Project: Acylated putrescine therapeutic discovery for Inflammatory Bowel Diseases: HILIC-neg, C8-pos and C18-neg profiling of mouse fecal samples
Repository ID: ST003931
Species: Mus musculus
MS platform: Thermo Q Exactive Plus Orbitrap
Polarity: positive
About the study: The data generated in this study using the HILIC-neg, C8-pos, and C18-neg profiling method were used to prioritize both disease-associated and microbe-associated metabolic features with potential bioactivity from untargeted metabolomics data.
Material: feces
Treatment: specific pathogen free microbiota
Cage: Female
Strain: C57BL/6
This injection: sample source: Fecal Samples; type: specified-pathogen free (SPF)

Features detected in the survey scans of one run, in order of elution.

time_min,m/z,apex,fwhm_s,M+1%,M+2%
7.69,432.441,4.0e5,3,29,-
7.69,641.511,3.9e5,3,36,-
7.69,693.505,3.6e5,4,-,-
7.69,644.489,3.0e5,8,-,-
7.69,545.659,6.3e5,7,39,-
7.70,955.709,8.6e5,9,63,-
7.70,404.389,1.6e6,4,29,-
7.70,424.384,8.4e5,4,-,-
7.70,814.258,7.5e5,7,-,-
7.70,556.415,5.9e5,7,94,-
7.70,470.421,4.4e5,3,-,-
7.70,828.599,3.7e5,7,-,-
7.71,956.210,1.0e6,8,-,-
7.71,625.958,6.5e5,7,73,-
7.71,814.594,5.3e5,5,-,-
7.71,368.388,1.8e6,4,15,-
7.71,415.357,1.5e6,4,-,-
7.71,721.199,1.4e6,8,103,-
7.71,735.874,1.3e6,9,-,-
7.71,615.202,8.3e5,8,50,-
7.71,614.951,7.1e5,6,90,-
7.71,829.268,4.5e5,7,-,-
7.71,439.353,3.3e5,5,-,-
7.71,1073.284,3.1e5,6,-,-
7.71,1081.700,3.0e5,4,65,-
7.72,643.819,1.8e6,9,7,-
7.72,545.408,5.1e5,8,-,-
7.72,397.346,3.6e5,4,34,-
7.72,799.248,6.8e5,8,120,-
7.73,431.352,8.4e5,5,34,-
7.73,603.945,6.6e5,7,108,-
7.73,471.431,5.4e5,4,39,-
7.73,813.923,4.9e5,8,-,-
7.73,750.712,7.4e5,4,64,22
7.73,847.730,5.6e5,3,57,-
7.73,451.333,5.3e5,4,37,-
7.73,438.347,4.0e5,5,-,-
7.73,800.251,3.5e5,7,-,-
7.74,706.524,1.5e6,9,120,-
7.74,534.402,6.0e5,7,64,-
7.74,447.382,6.0e5,5,38,-
7.74,534.652,5.6e5,7,-,-
7.74,592.938,7.6e5,8,-,-
7.75,604.195,9.7e5,8,50,-
7.75,593.189,9.3e5,7,-,-
7.75,523.646,4.5e5,6,-,-
7.75,785.576,3.3e5,8,-,-
7.75,1028.756,3.4e5,9,110,-
7.75,523.395,3.4e5,6,-,-
7.75,428.418,3.3e5,5,-,-
7.75,799.917,6.4e5,9,-,-
7.75,564.496,4.3e5,4,-,-
7.76,542.514,7.8e5,5,40,-
7.76,692.852,6.6e5,7,-,-
7.76,834.546,5.7e5,4,41,-
7.76,662.732,4.7e5,6,50,-
7.76,662.983,3.8e5,6,-,-
7.76,427.414,1.5e6,4,-,-
7.76,784.573,7.7e5,7,141,-
7.76,636.556,4.3e5,8,47,-
7.76,673.738,3.8e5,6,-,-
7.76,431.383,3.2e5,4,-,-
7.77,593.440,7.5e5,6,-,-
7.77,770.900,4.2e5,8,-,-
7.77,458.456,3.0e5,4,-,-
7.77,582.183,8.9e5,10,44,-
7.77,523.897,3.0e5,6,-,-
7.78,691.848,1.5e6,9,117,-
7.78,581.932,7.7e5,7,91,-
7.78,593.691,4.1e5,7,-,-
7.79,571.176,8.9e5,9,-,-
7.79,740.546,8.3e5,5,46,-
7.79,678.176,5.7e5,9,-,-
7.79,589.448,4.5e5,4,47,-
7.79,1006.743,3.7e5,9,-,-
7.80,769.897,9.4e5,8,134,-
7.80,651.976,4.7e5,9,-,-
7.80,641.221,3.8e5,7,-,-
7.80,651.726,6.7e5,6,-,-
7.81,770.566,9.2e5,8,-,-
7.81,1007.244,4.7e5,7,28,-
7.82,677.173,1.8e6,9,-,-
7.82,984.730,7.9e5,7,70,-
7.82,878.620,6.5e5,3,44,-
7.82,986.234,3.2e5,7,-,-
7.82,755.222,1.2e6,8,129,-
7.82,663.502,9.5e5,9,-,-
7.82,629.713,8.6e5,8,-,-
7.82,640.719,8.2e5,7,-,-
7.82,570.925,7.5e5,8,87,-
7.82,560.420,6.2e5,8,-,-
7.82,629.461,5.7e5,9,-,-
7.82,475.378,3.0e5,3,-,-
7.83,677.842,1.2e6,9,-,-
7.83,756.225,4.7e5,7,-,-
7.83,847.946,3.4e5,6,143,-
7.83,985.232,8.3e5,9,-,-
7.83,571.678,4.7e5,5,-,-
7.83,474.452,4.4e5,4,30,-
7.83,663.835,3.5e5,9,-,-
7.84,581.454,6.6e5,13,-,-
7.84,640.468,5.1e5,7,103,-
7.84,741.215,1.1e6,9,-,-
7.84,559.919,6.6e5,9,-,-
7.85,430.404,1.1e6,4,32,-
7.85,629.963,6.9e5,8,-,-
7.85,425.399,5.8e5,4,-,-
7.85,427.393,5.0e5,10,-,-
7.85,522.597,6.8e5,5,40,-
7.85,833.271,4.5e5,7,145,-
7.85,819.599,3.4e5,6,-,-
7.86,409.383,1.1e6,10,34,-
7.86,618.706,9.8e5,8,-,-
7.86,560.170,8.3e5,8,40,-
7.86,482.420,7.3e5,6,45,-
7.87,740.881,1.7e6,9,16,-
7.87,650.534,8.4e5,4,45,-
7.87,819.264,6.4e5,7,-,-
7.87,526.519,5.9e5,3,34,-
7.87,618.957,7.1e5,7,-,-
7.87,549.414,5.6e5,7,-,-
7.87,537.906,4.7e5,6,-,-
7.87,630.214,3.9e5,7,-,-
7.87,712.511,3.2e5,3,-,-
7.87,594.507,1.1e6,3,35,-
7.88,549.163,8.3e5,7,-,-
7.88,726.874,5.9e5,9,-,-
7.88,672.457,3.3e5,5,38,-
7.88,688.249,3.2e5,7,58,-
7.89,726.540,1.3e6,8,-,-
7.89,458.420,9.3e5,6,31,-
7.89,804.589,8.0e5,7,-,-
7.89,548.912,6.1e5,9,22,-
7.89,818.595,6.0e5,9,129,-
7.89,554.514,3.8e5,5,-,-
7.89,727.209,3.3e5,6,-,-
7.89,803.920,7.5e5,7,135,-
7.89,618.455,7.4e5,7,27,-
7.90,607.950,8.3e5,7,-,-
7.90,538.156,6.6e5,7,-,-
7.90,538.407,4.4e5,9,-,-
7.90,608.201,4.4e5,5,-,-
7.90,677.744,3.0e5,4,-,-
7.90,711.196,1.7e6,9,123,-
7.90,725.871,1.5e6,9,121,-
7.90,572.525,1.5e6,5,40,11
7.90,692.582,7.0e5,4,-,-
7.90,666.236,6.6e5,6,-,-
7.90,716.522,5.7e5,5,41,-
7.91,607.700,1.3e6,6,-,-
7.91,721.585,1.2e6,3,-,-
7.91,596.442,9.6e5,6,89,-
7.91,712.199,7.6e5,7,-,-
7.91,706.598,5.5e5,5,53,-
7.91,734.629,4.3e5,6,55,-
7.91,655.731,3.6e5,7,-,-
7.91,509.457,2.9e5,3,-,-
7.91,607.449,8.0e5,7,-,-
7.91,677.242,5.2e5,5,-,-
7.91,427.378,1.0e6,3,29,-
7.91,740.547,6.5e5,4,46,-
7.91,676.992,4.7e5,3,-,-
7.91,1057.777,3.4e5,7,114,-
7.91,603.442,3.0e5,4,-,-
7.92,711.865,1.4e6,8,-,-
7.92,789.579,1.1e6,8,19,-
7.92,700.491,8.6e5,4,43,-
7.92,471.342,7.2e5,5,36,-
7.92,597.195,6.1e5,7,-,-
7.92,533.312,5.4e5,5,32,-
7.92,469.344,5.4e5,4,33,-
7.92,666.487,5.2e5,6,-,-
7.92,619.208,5.2e5,7,-,-
7.92,465.323,4.9e5,4,-,-
7.92,701.607,4.8e5,3,51,-
7.92,722.591,4.7e5,3,-,-
7.92,559.471,4.1e5,4,-,-
7.92,699.592,4.0e5,7,37,-
7.92,586.188,4.0e5,7,-,-
7.92,279.232,3.6e5,5,-,-
7.92,526.899,3.5e5,3,-,-
7.92,468.337,3.4e5,3,-,-
7.92,666.738,3.2e5,7,-,-
7.92,454.373,7.8e5,4,-,-
7.92,481.382,7.7e5,4,29,26
7.92,437.376,4.3e5,4,-,-
7.93,716.566,1.8e6,3,46,-
7.93,804.923,4.0e5,7,-,-
7.93,596.693,1.2e6,9,-,-
7.93,585.686,1.1e6,8,-,-
7.93,789.913,1.0e6,5,-,-
7.93,580.531,7.0e5,3,36,-
7.93,698.556,4.5e5,3,56,-
7.93,665.985,4.5e5,5,-,-
7.93,1035.763,4.0e5,7,86,-
7.94,644.223,9.4e5,7,-,-
7.94,789.245,9.3e5,9,66,-
7.94,664.551,6.0e5,3,-,-
7.94,654.979,5.5e5,7,120,-
7.94,488.434,4.1e5,6,34,-
